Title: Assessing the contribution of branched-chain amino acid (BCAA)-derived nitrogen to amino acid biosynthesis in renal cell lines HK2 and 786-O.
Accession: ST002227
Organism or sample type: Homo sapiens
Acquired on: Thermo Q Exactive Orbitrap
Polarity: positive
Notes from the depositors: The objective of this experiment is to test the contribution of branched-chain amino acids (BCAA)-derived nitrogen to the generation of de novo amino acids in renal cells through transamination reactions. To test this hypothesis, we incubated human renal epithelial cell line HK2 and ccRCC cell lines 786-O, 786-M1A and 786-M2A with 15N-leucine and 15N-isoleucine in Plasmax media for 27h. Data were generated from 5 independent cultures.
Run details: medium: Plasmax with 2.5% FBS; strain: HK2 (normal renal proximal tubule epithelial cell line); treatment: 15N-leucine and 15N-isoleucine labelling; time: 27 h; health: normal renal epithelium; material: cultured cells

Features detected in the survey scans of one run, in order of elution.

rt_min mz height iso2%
10.80 124.058 3.6e5 -
10.80 280.091 1.9e5 -
10.80 289.255 1.9e5 -
10.80 249.095 1.8e5 -
10.80 245.149 1.7e5 -
10.80 382.199 1.4e5 -
10.80 183.101 1.1e5 -
10.80 495.099 1.1e5 -
10.80 568.182 1.1e5 -
10.82 212.105 8.2e5 -
10.82 88.075 7.4e5 -
10.82 135.041 5.8e5 -
10.82 445.163 5.6e5 -
10.82 344.064 4.1e5 -
10.82 99.055 2.2e5 -
10.82 157.073 1.8e5 -
10.82 170.117 1.5e5 -
10.82 237.195 1.4e5 -
10.82 212.073 1.3e5 -
10.82 336.309 1.2e5 -
10.82 199.179 1.1e5 -
10.84 315.157 8.6e5 -
10.84 260.026 3.8e5 -
10.84 212.127 3.8e5 -
10.84 232.190 3.6e5 -
10.84 212.011 2.0e5 -
10.84 342.201 1.9e5 -
10.84 424.361 1.8e5 -
10.84 468.388 1.6e5 -
10.84 168.068 1.6e5 -
10.84 300.200 1.5e5 -
10.84 572.268 1.2e5 -
10.84 151.111 1.1e5 -
10.84 260.184 1.0e5 -
10.86 98.984 7.8e5 -
10.86 212.062 4.0e5 -
10.86 252.047 2.0e5 -
10.86 125.107 1.9e5 -
10.86 198.112 1.5e5 -
10.86 139.050 1.4e5 -
